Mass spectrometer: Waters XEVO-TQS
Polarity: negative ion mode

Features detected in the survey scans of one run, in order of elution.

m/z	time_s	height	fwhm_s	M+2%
179.767	57	3.5e6	88	-
311.133	57	3.5e6	18	-
154.990	57	3.5e6	35	-
170.804	57	3.4e6	30	-
155.054	57	3.4e6	13	-
217.475	57	3.3e6	17	-
218.115	57	3.2e6	43	-
171.124	57	3.0e6	20	-
324.833	57	3.0e6	59	-
196.860	57	2.9e6	11	-
172.340	57	2.9e6	35	-
170.996	57	2.8e6	99	-
159.024	57	2.6e6	17	-
421.047	57	2.5e6	16	-
117.089	59	7.7e6	14	-
61.451	59	6.0e6	17	-
421.240	59	4.3e6	13	-
95.000	59	3.9e6	40	-
94.744	59	3.8e6	24	-
154.798	59	3.8e6	51	-
94.936	59	3.7e6	35	-
155.182	59	3.6e6	33	-
174.709	59	3.6e6	27	-
118.881	59	3.6e6	32	-
298.586	59	3.5e6	33	-
154.670	59	3.4e6	54	-
256.206	59	3.4e6	42	-
179.895	59	3.3e6	70	-
310.749	59	3.2e6	26	-
498.567	59	3.1e6	88	-
234.952	59	3.1e6	43	-
220.868	59	3.1e6	20	-
498.503	59	3.0e6	64	-
94.808	59	3.0e6	58	-
117.281	59	3.0e6	14	-
398.643	59	2.9e6	25	-
222.916	59	2.8e6	13	-
170.740	59	2.8e6	43	-
256.398	59	2.6e6	29	-
374.829	59	2.5e6	27	-
151.405	59	2.4e6	30	-
170.932	62	2.9e6	43	-
256.911	62	2.2e6	21	-
478.531	64	6.3e6	82	-
123.939	64	3.5e6	59	-
124.131	64	2.2e6	16	-
450.045	67	8.0e6	79	-
180.151	67	3.5e6	78	-
179.703	67	2.9e6	51	-
479.171	67	1.9e6	16	-
94.616	70	4.0e6	40	-
479.363	70	3.9e6	50	-
178.422	70	3.4e6	18	-
175.157	70	2.6e6	26	-
170.868	70	2.4e6	74	-
253.326	70	2.0e6	21	-
158.768	72	4.5e6	37	-
95.064	72	3.7e6	29	-
171.700	72	3.6e6	32	-
268.754	72	2.4e6	16	-
94.488	72	2.2e6	26	-
269.010	72	2.1e6	34	-
451.646	72	1.9e6	53	-
220.100	72	1.6e6	26	-
450.430	75	7.8e6	69	-
449.981	75	7.6e6	76	-
167.923	75	5.2e6	16	-
168.051	75	4.6e6	18	-
158.960	75	4.2e6	45	-
167.795	75	3.7e6	13	-
167.603	75	3.3e6	13	-
451.070	75	3.2e6	50	-
478.979	75	2.8e6	63	-
498.823	75	2.8e6	74	-
498.439	75	2.6e6	37	-
283.990	75	2.6e6	16	-
135.527	75	2.6e6	26	-
311.070	75	2.2e6	18	-
77.073	75	2.0e6	24	-
576.404	75	1.6e6	29	-
450.366	78	7.5e6	82	-
168.179	78	7.3e6	8	-
146.923	78	5.7e6	24	-
147.051	78	5.3e6	46	-
167.859	78	4.9e6	21	-
168.115	78	4.9e6	11	-
168.243	78	4.6e6	13	-
167.987	78	4.4e6	13	-
167.731	78	4.2e6	16	-
165.170	78	3.8e6	29	-
252.941	78	3.1e6	13	-
197.116	78	3.1e6	37	-
165.234	78	2.9e6	29	-
421.111	78	2.4e6	13	-
156.911	78	2.0e6	53	-
171.380	78	1.9e6	37	-
146.987	80	6.2e6	46	-
135.911	80	6.1e6	18	-
477.763	80	5.8e6	24	-
146.667	80	4.8e6	46	-
479.299	80	3.2e6	74	-
200.701	80	3.0e6	18	-
172.084	80	2.8e6	50	-
632.540	80	2.7e6	24	-
156.719	80	2.7e6	29	-
171.060	80	2.2e6	16	-
288.856	80	2.2e6	29	-
168.499	80	2.1e6	13	-
221.060	80	2.0e6	11	-
136.104	83	8.9e6	13	-
136.040	83	6.5e6	26	-
135.847	83	6.5e6	26	-
136.168	83	5.8e6	16	-
135.975	83	5.7e6	18	-
478.723	83	4.8e6	40	-
135.655	83	4.3e6	37	-
135.719	83	4.2e6	26	-
136.232	83	4.1e6	13	-
135.591	83	4.1e6	26	-
135.783	83	4.0e6	18	-
180.023	83	3.9e6	54	-
147.244	83	3.9e6	38	-
479.235	83	3.3e6	84	-
171.444	83	2.7e6	32	-
137.000	83	2.6e6	24	-
197.052	83	2.2e6	32	-
450.302	85	8.3e6	71	-
115.040	85	5.1e6	93	-
114.464	85	3.0e6	58	-
267.154	85	2.2e6	24	-
284.374	85	2.2e6	21	-
164.593	85	2.2e6	32	-
283.798	85	2.1e6	69	-
234.824	85	2.1e6	42	-
277.012	85	2.0e6	21	-
399.091	85	1.9e6	47	-
168.691	85	1.9e6	47	-
158.832	85	1.8e6	24	-
172.276	85	1.8e6	24	-
235.208	85	1.6e6	16	-
478.275	88	6.1e6	79	-
451.198	88	3.9e6	63	-
178.422	88	3.6e6	34	-
477.635	88	3.3e6	50	-
479.555	88	2.8e6	58	-
498.631	88	2.8e6	74	-
200.637	88	2.7e6	45	-
287.511	88	2.5e6	24	-
299.226	88	1.9e6	21	-
298.778	88	1.9e6	11	-
289.112	88	1.8e6	21	-
478.339	91	8.7e6	71	-
477.955	91	6.1e6	79	-
450.814	91	3.8e6	40	-
450.878	91	3.2e6	71	-
421.047	91	2.9e6	26	-
158.896	91	2.8e6	24	-
277.076	91	2.7e6	29	-
287.575	91	2.4e6	16	-
287.831	91	2.3e6	29	-
217.859	91	2.1e6	18	-
159.024	91	2.1e6	53	-
451.582	91	2.0e6	42	-
201.278	91	1.8e6	13	-
156.655	91	1.6e6	21	-
449.917	93	9.3e6	53	-
287.767	93	3.5e6	21	-
478.851	93	3.4e6	71	-
479.491	93	3.0e6	61	-
287.895	93	2.7e6	40	-
156.975	93	2.5e6	24	-
451.518	93	2.5e6	66	-
288.087	93	2.4e6	40	-
498.375	93	2.3e6	18	-
125.860	93	2.1e6	66	-
168.947	93	2.1e6	53	-
203.006	93	1.8e6	21	-
478.467	96	7.1e6	76	-
478.211	96	7.0e6	82	-
325.217	96	2.7e6	37	-
158.639	96	2.6e6	66	-
298.522	96	2.6e6	47	-
310.941	96	2.4e6	16	-
234.696	96	2.1e6	21	-
398.707	96	1.4e6	18	-
450.109	99	9.9e6	71	-
58.442	99	3.8e6	50	-
252.877	99	2.6e6	40	-
114.400	99	2.3e6	24	-
118.817	99	1.7e6	18	-
325.345	99	1.7e6	29	-
171.124	99	1.7e6	29	-
478.147	101	7.3e6	82	-
478.019	101	6.7e6	82	-
477.891	101	6.0e6	76	-
450.622	101	5.9e6	71	-
115.168	101	5.2e6	45	-
632.348	101	2.5e6	32	-
256.398	101	2.1e6	29	-
241.098	101	2.0e6	29	-
